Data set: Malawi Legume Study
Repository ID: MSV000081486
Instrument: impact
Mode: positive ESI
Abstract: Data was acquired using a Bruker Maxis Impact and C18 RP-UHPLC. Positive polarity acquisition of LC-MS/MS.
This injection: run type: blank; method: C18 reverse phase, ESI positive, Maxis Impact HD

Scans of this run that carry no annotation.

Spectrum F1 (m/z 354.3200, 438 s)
high (above 30% of base peak): m/z 331.3047 354.3232
mid (5-30%): m/z 313.2921 332.3023 131.0901 349.3079 149.0968 77.0055 338.3454 333.2987 251.2697 333.3305 195.1606 314.2883 75.0274 205.1501 314.2701 181.1282 121.0684 127.0381 128.0988 145.1009 195.9930 253.2304 350.2989 117.0717 119.0892 147.0835
low (below 5%): m/z 251.2094 327.3213 245.2312 339.3390 79.0207 80.9468 96.0149 338.1524

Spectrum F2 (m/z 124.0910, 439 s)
high (above 30% of base peak): m/z 84.0545 120.9647 80.0583 83.0578

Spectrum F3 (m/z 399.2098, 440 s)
high (above 30% of base peak): m/z 399.2112 296.2989 311.2956
mid (5-30%): m/z 98.9867 397.2008 322.9815 331.9524 267.9266 125.0652 221.9689 339.3340 378.0073 125.0399 355.1778 145.1029 297.2870 312.3025 115.9655 177.0373 297.3212 380.3522 114.0748 271.1751 357.2258 376.9996 362.9065 200.8632 339.1890 111.0270 335.0014

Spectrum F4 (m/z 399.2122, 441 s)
high (above 30% of base peak): m/z 399.2116
mid (5-30%): m/z 311.2950 296.2935 299.1776 297.2958 367.0023 397.2847 243.0233 117.9597 111.1199 155.0973 270.2596 339.2201 338.3480 378.2792 115.9566 155.0805 397.3242 257.1051 239.2350 101.0888 311.0822 358.2354 185.0456 294.9673 379.3546 197.0890 235.1404 312.2873 397.2471
low (below 5%): m/z 191.1050 267.0913 334.2469 376.9995

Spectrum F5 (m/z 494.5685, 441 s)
high (above 30% of base peak): m/z 494.5670
mid (5-30%): m/z 270.3141 205.8277
low (below 5%): m/z 270.7671 123.1154 213.2205 450.8916 477.4810 272.9241 298.3381 443.4709 455.3194 470.0154 397.2029 203.1469 242.2811 363.1719 289.1578 151.0183 154.1013 225.0618 251.0495 184.0701 194.9754 271.3096 421.3324 388.9922 491.3912

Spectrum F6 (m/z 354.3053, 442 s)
high (above 30% of base peak): m/z 331.3011 313.2885 332.3083
mid (5-30%): m/z 95.0176 147.0864 77.0076 131.0888 349.3157 117.0740 95.0873 176.9964 148.8888 150.0837 220.8684 75.0259 349.2871 311.2892 167.1091 336.3146 96.0195 167.0864 184.8891 261.0883 295.2825 312.7900 314.2933 302.2181 123.1013 145.1061 163.1164 253.2325 339.2001 237.0255
low (below 5%): m/z 313.1212 314.8512 303.2728

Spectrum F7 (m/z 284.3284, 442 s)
high (above 30% of base peak): m/z 284.3316
low (below 5%): m/z 85.0650 139.1145 127.1133 125.0938 174.9598 213.8819 267.1164 80.9507 154.9448 243.2865 265.2454 242.1245 156.9804 236.8702

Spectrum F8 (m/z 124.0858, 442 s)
high (above 30% of base peak): m/z 124.0876
low (below 5%): m/z 83.0605

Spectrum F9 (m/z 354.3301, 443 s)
high (above 30% of base peak): m/z 331.3010
mid (5-30%): m/z 313.2969 332.3163 131.0890 77.0062 75.0268 332.2877 117.0725 295.2764 349.3158 295.1555 168.9070 135.0814 221.1406 350.3098 147.0830 181.0851 185.0920 314.2511 333.2886 338.3497 107.0533 149.0889 93.0381 148.0809 155.1043 161.0981 253.2839 191.1468 347.1739 80.9485 95.0162 96.9877 109.0862 121.0499 141.1124

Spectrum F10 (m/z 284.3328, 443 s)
high (above 30% of base peak): m/z 284.3333
mid (5-30%): m/z 137.8960 85.1031 123.1150 145.0712 149.1386 216.2099
low (below 5%): m/z 243.1343 225.0977 91.0546 201.1633 229.1876 216.9285

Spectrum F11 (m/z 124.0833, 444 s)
high (above 30% of base peak): m/z 124.0870
low (below 5%): m/z 107.0476

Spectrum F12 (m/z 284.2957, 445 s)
high (above 30% of base peak): m/z 284.2997
mid (5-30%): m/z 242.2928 103.0780 214.0727 137.1047 95.0873 107.9676 279.9064 97.0223 224.9037 243.9415 256.8852 181.1529 209.0763
low (below 5%): m/z 82.0742 111.1201 177.0518 248.2268
